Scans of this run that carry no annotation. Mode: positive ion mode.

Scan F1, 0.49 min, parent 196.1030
80.051 156, 93.067 139
94.032 184, 111.086 155
120.087 237, 122.092 150
132.080 140, 134.097 290
135.093 139, 136.078 156
136.116 139, 138.058 173
150.052 184, 150.089 258
160.111 822, 160.119 333
178.124 1000, 181.105 307

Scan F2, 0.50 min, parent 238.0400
81.033 178, 108.047 273
109.029 475, 114.053 202
114.062 198, 118.066 195
121.088 235, 134.097 535
135.106 1000, 146.062 303
153.058 221, 154.052 374
164.071 580, 166.088 225
176.106 691, 176.113 252
178.089 206, 178.121 780

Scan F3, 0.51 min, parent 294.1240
86.100 302, 89.058 135
97.033 135, 98.097 213
101.067 103, 110.977 189
128.110 209, 143.059 137
144.095 119, 161.063 209
161.077 125, 210.112 119
212.129 316, 230.139 1000
231.037 164, 231.138 157
258.131 250, 276.141 121

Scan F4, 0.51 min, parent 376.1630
87.009 107, 97.029 89
97.038 75, 115.041 76
120.089 136, 143.082 120
144.061 100, 144.072 100
156.137 91, 168.107 118
172.101 104, 201.049 70
229.096 111, 244.158 1000
245.161 196, 272.159 102
323.163 74, 345.141 81

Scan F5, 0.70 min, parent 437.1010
111.053 192, 112.121 316
141.002 192, 154.996 223
157.972 208, 161.078 223
176.068 223, 201.955 1000
234.090 215, 237.086 246
258.134 947, 263.057 192
264.133 215, 275.086 269
305.081 923, 306.091 377
306.104 477, 349.141 192

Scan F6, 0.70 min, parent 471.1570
143.048 92, 144.072 80
150.060 69, 152.073 59
192.063 116, 195.079 69
196.067 107, 210.075 66
255.102 1000, 256.092 76
259.012 59, 285.104 391
303.113 151, 321.129 237
322.135 73, 374.236 85
417.157 133, 435.180 64

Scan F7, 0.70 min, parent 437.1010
130.059 180, 132.070 340
157.967 220, 178.042 180
199.019 401, 201.956 701
216.984 180, 254.133 340
258.131 610, 258.145 234
283.969 194, 287.072 194
287.085 347, 305.082 1000
305.095 550, 314.138 220
348.108 307, 420.199 194

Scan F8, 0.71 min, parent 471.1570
144.067 186, 177.086 105
177.101 92, 192.062 105
213.089 227, 225.084 116
243.103 119, 255.098 1000
256.111 89, 275.127 89
285.100 176, 285.113 437
297.114 105, 303.118 389
321.136 278, 322.149 103
381.130 94, 453.185 119

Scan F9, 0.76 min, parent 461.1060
170.043 72, 181.066 62
212.033 45, 217.054 66
224.044 267, 225.043 81
243.021 42, 243.098 47
260.071 45, 266.056 64
281.067 85, 296.074 206
314.086 1000, 315.080 74
315.097 62, 335.062 42
341.901 42, 353.088 70

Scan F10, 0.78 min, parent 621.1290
300.039 76, 307.062 79
351.059 61, 369.067 61
411.062 74, 423.071 59
441.083 1000, 442.093 53
456.043 46, 513.106 46
531.119 328, 532.119 94
578.248 46, 586.027 53
606.160 64

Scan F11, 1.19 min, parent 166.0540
80.049 40, 84.960 1000
90.881 51, 91.054 94
93.063 40, 94.041 104
107.031 51, 107.072 43
115.005 53, 120.080 154
121.080 40, 121.087 133
122.069 47, 131.060 102
140.055 49, 148.042 60
151.062 128

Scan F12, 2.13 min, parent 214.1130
55.060 100, 72.041 183
72.047 188, 77.046 110
83.088 155, 84.042 103
85.024 104, 85.031 686
94.066 139, 95.085 110
98.103 200, 110.101 110
112.081 139, 114.055 1000
131.085 155, 132.067 875
196.136 124, 199.080 121

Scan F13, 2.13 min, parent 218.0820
101.057 89, 108.082 107
116.058 80, 118.925 253
122.961 107, 132.079 122
141.011 81, 143.070 113
150.090 83, 157.097 125
158.092 147, 158.099 192
159.101 1000, 172.081 292
174.130 244, 175.138 131
182.129 116, 201.052 98

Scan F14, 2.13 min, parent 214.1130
68.052 83, 72.043 70
72.049 74, 78.037 80
79.052 66, 82.068 78
83.084 209, 85.028 233
85.033 278, 85.037 102
96.049 236, 98.099 110
101.063 137, 114.051 431
114.058 1000, 115.040 226
132.068 272, 154.129 77

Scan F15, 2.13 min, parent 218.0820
55.055 80, 81.037 92
100.116 98, 117.075 116
118.085 95, 140.909 77
141.009 116, 142.902 74
144.080 125, 146.100 167
158.097 1000, 159.104 762
159.114 263, 160.106 250
161.088 238, 172.075 137
174.116 176, 174.159 92

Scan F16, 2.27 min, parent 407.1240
139.062 284, 144.071 419
145.074 148, 163.082 319
196.103 170, 214.150 498
226.147 476, 236.104 170
238.850 179, 244.157 1000
262.160 162, 266.955 170
302.856 223, 363.044 153
366.998 153, 372.174 227
389.205 201, 390.178 494

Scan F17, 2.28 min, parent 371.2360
90.060 83, 112.111 125
127.026 44, 137.067 42
172.135 1000, 173.083 72
173.134 264, 193.037 46
198.089 55, 236.115 44
245.052 46, 257.097 61
267.991 51, 287.118 66
308.165 70, 327.099 106
342.224 61, 354.197 75

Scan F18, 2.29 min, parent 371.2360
114.096 167, 120.087 98
125.120 55, 129.053 51
172.136 1000, 174.991 55
176.109 51, 186.097 53
198.095 51, 240.113 53
243.101 61, 251.051 61
258.259 75, 263.138 51
270.976 61, 284.100 79
338.131 130, 354.178 71

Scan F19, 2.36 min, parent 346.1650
138.020 217, 175.126 90
183.001 99, 183.078 87
185.002 90, 185.127 87
196.132 98, 196.142 324
214.146 1000, 214.163 199
215.109 96, 241.165 126
250.159 108, 269.124 84
283.153 123, 284.107 160
288.124 139, 316.094 96

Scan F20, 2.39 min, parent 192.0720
103.057 124, 105.063 54
107.070 47, 117.061 52
120.079 108, 121.086 203
121.092 103, 130.066 60
130.074 60, 131.071 297
131.080 73, 132.085 65
145.090 75, 146.096 1000
147.089 60, 147.106 237
148.115 78, 174.096 64

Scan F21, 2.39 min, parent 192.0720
80.054 49, 98.099 52
103.053 77, 105.051 55
107.079 73, 120.080 87
121.093 93, 122.102 101
130.062 88, 131.072 311
132.082 72, 133.018 54
134.105 67, 146.065 115
146.098 1000, 147.099 59
147.105 176, 174.096 132

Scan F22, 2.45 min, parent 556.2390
226.143 185, 229.110 126
244.150 198, 244.161 294
246.098 102, 373.049 135
376.195 95, 406.211 149
406.227 181, 464.810 80
466.106 83, 476.126 80
485.927 89, 504.227 117
511.240 117, 538.232 216
538.254 1000, 539.253 124

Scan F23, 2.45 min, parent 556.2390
135.047 72, 223.123 146
228.158 66, 244.161 87
294.065 84, 334.149 78
341.111 78, 353.080 69
365.213 104, 396.123 164
403.140 72, 447.143 113
496.221 84, 527.093 81
538.015 72, 538.251 1000
539.244 191, 556.243 99

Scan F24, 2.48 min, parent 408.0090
126.945 128, 127.952 321
149.109 128, 169.058 141
190.015 128, 210.970 177
215.078 147, 226.151 180
233.063 128, 235.980 138
237.121 125, 244.157 1000
262.167 193, 265.123 239
273.135 153, 275.998 217
279.055 220, 318.020 138

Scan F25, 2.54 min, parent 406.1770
116.074 502, 142.085 420
143.125 246, 174.144 429
188.133 274, 193.172 255
213.018 356, 216.137 301
226.147 529, 232.164 301
244.152 614, 244.168 1000
258.030 274, 268.125 410
291.194 255, 320.157 629
370.175 310, 388.204 401

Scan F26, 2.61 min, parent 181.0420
55.946 57, 69.045 57
91.054 112, 92.058 57
98.944 57, 98.961 145
106.065 90, 108.047 67
108.084 64, 109.102 69
111.038 64, 120.088 174
124.051 1000, 125.058 248
127.055 60, 132.053 64
134.053 195, 135.050 121

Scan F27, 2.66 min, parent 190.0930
91.052 133, 91.059 147
107.077 150, 116.046 367
116.057 210, 121.084 126
121.093 243, 131.077 350
132.080 253, 144.040 551
144.048 1000, 146.089 162
146.099 437, 146.107 191
149.027 167, 157.090 308
172.116 447, 173.121 137

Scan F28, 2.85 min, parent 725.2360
272.122 474, 293.123 658
296.154 632, 310.185 474
335.030 632, 393.095 474
407.139 500, 411.952 1000
435.871 605, 439.084 763
559.761 895, 574.210 553
579.145 526, 583.036 684
625.314 605, 653.179 579
689.135 500, 708.301 500

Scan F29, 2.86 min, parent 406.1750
97.029 131, 115.036 47
132.068 141, 172.133 51
174.148 62, 214.144 1000
215.151 78, 223.035 99
232.154 274, 237.077 45
290.110 51, 335.185 55
344.111 57, 365.150 60
388.171 71, 388.193 498
388.213 383, 406.174 44

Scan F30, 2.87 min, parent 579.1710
157.076 270, 174.082 326
214.142 292, 350.040 292
355.166 359, 356.987 315
375.214 438, 394.969 517
418.138 1000, 447.104 315
447.134 539, 486.001 281
500.196 348, 513.144 326
517.209 933, 519.987 337
520.132 281, 561.072 607

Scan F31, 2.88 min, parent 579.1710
225.052 119, 227.970 153
242.900 115, 266.956 362
351.138 174, 372.017 132
388.194 132, 394.985 187
395.972 183, 407.103 128
412.977 225, 414.966 213
418.019 140, 434.234 132
543.235 119, 561.183 140
571.207 119, 579.178 1000

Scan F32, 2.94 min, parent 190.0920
77.045 158, 80.952 121
103.058 198, 108.074 158
112.080 186, 119.077 337
120.079 599, 132.076 166
146.098 178, 147.105 393
148.074 227, 148.108 271
148.121 166, 162.093 1000
172.109 205, 172.118 147
173.032 142, 188.118 239

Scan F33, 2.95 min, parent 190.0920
93.073 791, 105.071 493
111.017 436, 117.071 367
121.002 333, 132.059 607
132.085 367, 132.092 562
137.071 482, 146.093 516
146.101 550, 147.075 436
147.104 963, 160.078 458
162.090 1000, 162.099 921
173.028 550, 174.092 541

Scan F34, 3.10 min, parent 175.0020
79.054 42, 92.057 64
94.070 92, 99.017 49
102.023 44, 103.060 71
104.051 181, 115.059 158
116.975 50, 118.058 97
120.080 90, 131.059 1000
131.067 228, 132.061 42
132.066 52, 133.052 44
146.096 62, 161.084 53

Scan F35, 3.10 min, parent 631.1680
299.168 381, 303.116 476
344.042 381, 365.168 365
376.050 381, 378.139 699
379.152 572, 381.173 413
393.724 349, 394.177 365
399.828 365, 402.127 381
416.022 587, 455.116 1000
543.620 381, 572.467 397
573.001 603, 614.166 572

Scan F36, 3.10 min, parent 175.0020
65.041 44, 92.049 106
94.066 104, 94.078 67
104.049 46, 104.056 46
105.069 42, 131.060 1000
132.063 81, 134.014 62
145.080 44, 161.087 43

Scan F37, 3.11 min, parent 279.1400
60.080 47, 86.095 69
120.082 71, 146.090 43
146.099 194, 173.049 45
174.095 49, 201.046 1000
201.055 353, 202.052 91
233.176 50

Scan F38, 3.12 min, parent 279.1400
146.095 67, 201.047 1000
202.050 124, 233.165 67

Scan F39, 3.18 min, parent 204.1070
98.107 79, 107.074 88
107.083 41, 131.076 79
132.079 96, 133.091 68
143.090 100, 145.104 48
146.096 1000, 147.100 228
148.096 40, 159.045 41
159.086 64, 160.046 99
160.112 126, 160.123 50
161.085 54, 188.120 95

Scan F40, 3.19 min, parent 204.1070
107.073 179, 131.073 76
132.078 77, 132.085 47
146.097 1000, 147.105 153
160.114 160, 161.116 51
162.079 43, 162.136 81
204.110 57

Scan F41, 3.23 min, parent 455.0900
100.056 453, 104.105 477
112.046 500, 149.028 956
185.042 605, 240.136 500
242.021 1000, 269.078 384
293.087 488, 294.069 733
329.087 628, 341.174 849
350.184 442, 365.106 430
392.149 640, 393.121 384
396.098 442, 427.083 407

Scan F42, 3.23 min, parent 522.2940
127.043 344, 144.102 1000
144.108 439, 164.036 328
173.101 304, 176.031 256
200.061 280, 284.119 240
307.174 224, 317.039 216
341.145 264, 351.214 256
378.099 328, 441.044 344
477.199 216, 479.242 504
504.314 350, 522.296 975

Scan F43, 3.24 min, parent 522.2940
89.067 321, 144.103 593
144.114 1000, 145.047 236
192.951 428, 241.132 193
246.053 221, 267.077 236
273.111 281, 298.980 250
308.999 221, 318.031 207
366.219 271, 408.241 236
414.174 207, 440.172 186
447.194 193, 479.189 271

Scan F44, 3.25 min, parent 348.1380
99.006 227, 123.085 275
134.119 281, 149.025 1000
149.977 238, 153.085 324
164.109 243, 175.956 265
176.952 249, 180.150 551
193.959 475, 202.083 232
203.089 313, 265.970 546
305.168 449, 313.056 238
331.236 600, 348.138 346

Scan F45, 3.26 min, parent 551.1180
261.063 43, 267.155 99
403.197 53, 406.232 61
507.133 247, 507.155 1000
508.145 218, 508.165 203
508.241 107, 551.126 172

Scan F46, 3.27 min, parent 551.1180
140.082 99, 188.150 112
230.082 99, 249.179 122
252.201 86, 256.084 173
269.011 107, 325.116 91
351.154 254, 403.203 173
455.166 132, 469.112 89
507.149 1000, 507.176 305
507.321 104, 508.152 536
533.110 99, 551.113 102

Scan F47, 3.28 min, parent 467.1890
149.022 47, 149.029 90
219.950 57, 220.955 47
226.012 51, 241.996 79
242.008 137, 251.986 185
269.997 113, 279.976 49
311.095 53, 313.996 85
323.969 45, 341.975 52
341.987 58, 385.974 1000
403.982 66, 404.094 53

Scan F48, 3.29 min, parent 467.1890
105.034 41, 149.025 118
192.176 40, 226.008 41
242.000 68, 270.002 42
279.978 48, 295.977 63
313.986 43, 341.982 107
385.977 1000

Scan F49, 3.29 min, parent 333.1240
156.146 161, 160.992 117
163.077 67, 167.062 96
173.070 67, 173.123 93
183.154 63, 199.074 73
204.981 1000, 205.992 129
206.086 58, 214.116 81
234.115 60, 245.065 65
271.156 60, 272.062 81
288.176 100, 297.197 75

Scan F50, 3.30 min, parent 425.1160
114.060 389, 148.973 345
155.088 356, 160.099 411
165.171 1000, 184.071 462
193.094 411, 200.132 400
209.096 356, 293.099 334
324.941 666, 331.223 745
348.194 367, 356.216 422
380.177 389, 389.211 367
390.168 367, 425.118 492

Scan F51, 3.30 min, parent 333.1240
73.068 75, 83.093 79
117.005 108, 147.065 232
160.996 105, 167.116 85
177.088 85, 189.022 96
204.981 1000, 204.990 296
218.157 94, 234.123 79
251.103 79, 252.096 105
276.176 86, 290.083 114
293.142 102, 297.137 83

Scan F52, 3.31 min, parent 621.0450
381.176 74, 389.770 74
394.905 89, 412.918 162
412.928 89, 439.897 74
454.221 105, 456.900 1000
456.920 156, 457.905 192
482.104 97, 521.007 74
538.981 674, 560.142 87
567.266 151, 603.219 74
604.161 97, 621.047 92

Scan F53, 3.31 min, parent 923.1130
313.168 80, 325.026 106
352.025 73, 390.105 78
524.995 104, 607.084 87
621.063 219, 625.126 78
627.030 73, 627.083 92
642.189 68, 643.037 92
784.334 85, 823.026 101
830.485 125, 841.018 120
841.063 191, 923.110 1000

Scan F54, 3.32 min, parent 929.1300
325.033 439, 325.048 98
477.232 71, 567.033 80
614.059 74, 627.065 177
641.054 86, 649.067 71
649.197 65, 651.997 74
652.150 74, 674.413 68
712.299 106, 785.058 71
897.830 100, 910.326 77
920.801 89, 929.120 1000

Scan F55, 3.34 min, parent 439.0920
308.145 44, 339.087 44
357.020 1000, 358.018 69

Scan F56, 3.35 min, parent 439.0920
141.064 120, 143.103 73
144.107 136, 149.020 107
202.023 78, 212.060 149
251.126 73, 265.108 71
307.106 71, 322.906 76
340.130 94, 357.023 1000
358.057 94, 363.130 78
375.077 86, 377.171 91
380.260 71, 421.317 115

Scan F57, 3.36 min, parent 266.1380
83.087 383, 95.092 776
108.083 544, 113.098 814
120.083 722, 136.076 633
137.081 1000, 137.090 578
149.029 401, 162.093 392
176.077 526, 192.098 383
195.096 517, 202.127 642
206.120 526, 206.151 579
207.105 517, 248.136 758

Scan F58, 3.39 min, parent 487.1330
109.029 67, 120.074 156
183.914 192, 184.168 67
196.075 107, 207.028 74
227.137 80, 255.090 1000
256.090 102, 256.100 85
279.073 103, 307.096 87
319.155 134, 342.209 136
381.237 89, 469.327 83
470.113 65, 483.268 98

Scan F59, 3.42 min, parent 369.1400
149.026 1000, 157.052 156
175.124 122, 207.063 317
207.075 259, 208.127 117
212.156 110, 219.141 98
226.158 93, 232.948 120
235.083 122, 248.115 102
267.034 95, 298.103 134
351.177 115, 352.125 105
352.171 95, 352.241 112

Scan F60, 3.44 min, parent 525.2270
96.044 464, 137.032 512
169.003 584, 223.193 417
247.145 393, 261.158 560
278.176 476, 279.113 488
283.118 417, 296.128 441
323.198 429, 336.150 702
355.146 429, 366.117 1000
380.163 476, 399.204 393
411.089 667, 508.222 881

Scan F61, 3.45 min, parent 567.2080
112.113 1000, 119.044 532
134.099 553, 231.238 574
268.094 660, 283.112 617
289.039 809, 310.182 915
319.021 511, 319.071 574
321.116 596, 342.172 638
395.219 574, 445.503 511
473.101 766, 507.275 617
527.207 872, 549.316 893

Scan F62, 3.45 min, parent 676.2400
182.095 74, 193.104 81
260.022 76, 325.137 63
367.176 63, 444.021 81
445.065 59, 445.195 74
480.125 131, 502.197 68
538.220 81, 594.739 118
603.582 61, 623.259 111
630.167 55, 635.751 55
659.425 57, 676.249 1000

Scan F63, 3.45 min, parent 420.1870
101.065 478, 123.085 372
127.077 434, 136.076 434
155.075 434, 174.159 1000
175.080 372, 192.157 354
239.073 673, 270.154 823
305.232 301, 317.105 301
361.176 478, 374.181 434
376.046 487, 392.227 699
394.236 354, 420.186 469

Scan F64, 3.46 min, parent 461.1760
128.034 159, 142.121 89
147.108 118, 174.968 114
182.123 121, 184.008 178
187.141 89, 216.123 108
250.219 111, 272.150 149
273.108 95, 310.178 241
333.079 1000, 334.091 137
362.160 98, 399.231 95
405.182 118, 444.260 149

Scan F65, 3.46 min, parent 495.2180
118.090 558, 184.053 535
195.078 628, 197.137 558
239.009 512, 243.107 512
245.063 651, 260.132 767
265.046 535, 275.081 535
277.126 558, 300.068 1000
338.179 628, 345.091 581
348.098 558, 415.265 767
432.189 721, 464.191 721

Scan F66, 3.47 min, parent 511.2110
153.051 333, 208.061 358
210.109 481, 226.959 444
253.068 346, 254.099 432
285.130 481, 289.132 346
290.132 346, 301.131 321
322.087 383, 345.165 1000
346.117 580, 350.187 555
385.195 519, 494.274 333
494.292 617, 511.212 505

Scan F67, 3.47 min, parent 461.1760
112.111 242, 137.067 262
152.052 295, 201.120 450
231.098 826, 243.079 342
246.025 275, 298.162 255
310.796 268, 317.104 255
333.073 746, 333.096 609
335.107 268, 363.125 222
426.260 1000, 443.108 262
443.190 222, 444.261 436

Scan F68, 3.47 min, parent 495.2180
156.064 178, 174.150 191
239.086 178, 291.058 191
293.096 235, 308.943 362
311.119 216, 318.084 184
324.140 184, 348.062 172
366.206 172, 368.146 178
392.183 299, 421.183 197
436.123 286, 445.355 350
477.248 311, 495.212 1000

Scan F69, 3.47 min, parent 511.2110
155.036 671, 214.125 612
215.145 435, 255.082 341
271.100 388, 278.011 318
279.140 636, 282.140 400
293.125 600, 310.137 329
312.136 400, 367.199 365
368.688 353, 378.669 388
394.235 1000, 413.114 306
424.123 506, 493.249 306

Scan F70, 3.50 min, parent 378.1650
67.059 380, 116.108 418
126.135 684, 134.096 608
145.073 405, 149.058 456
182.079 569, 188.134 874
217.109 392, 231.036 481
250.214 1000, 258.950 456
279.716 468, 284.046 582
315.068 392, 333.132 493
343.154 544, 378.161 772

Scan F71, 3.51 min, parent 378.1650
82.077 908, 124.046 460
135.064 460, 148.039 592
184.068 645, 202.150 460
207.037 974, 220.057 579
242.086 618, 250.205 632
250.215 464, 262.109 500
266.117 1000, 277.209 842
279.099 592, 290.045 697
318.133 552, 360.193 842

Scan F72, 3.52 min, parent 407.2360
147.095 407, 162.058 428
180.107 637, 193.107 561
196.977 418, 203.114 428
281.149 648, 294.166 374
302.202 395, 319.139 385
325.184 604, 327.233 692
347.217 1000, 350.129 484
363.170 736, 364.174 451
365.105 846, 365.127 385

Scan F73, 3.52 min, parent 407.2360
114.056 572, 116.109 543
130.060 572, 138.063 800
146.066 386, 174.154 443
200.110 657, 220.052 414
227.075 757, 237.175 1000
251.140 914, 266.192 429
328.112 429, 347.196 572
363.171 586, 365.121 514
384.153 443, 390.197 602

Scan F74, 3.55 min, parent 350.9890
115.051 97, 130.054 54
136.084 60, 189.044 84
213.077 66, 220.151 120
223.045 106, 238.154 58
241.043 61, 257.042 157
257.056 135, 260.164 71
263.059 54, 269.048 1000
270.043 146, 270.144 81
285.038 86, 333.175 51

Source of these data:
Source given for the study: cover crops
Preparation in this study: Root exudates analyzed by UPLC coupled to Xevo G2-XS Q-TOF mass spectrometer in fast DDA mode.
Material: root exudate
Study: CoverCrop RootExudates LCMS/MS DDA
MassIVE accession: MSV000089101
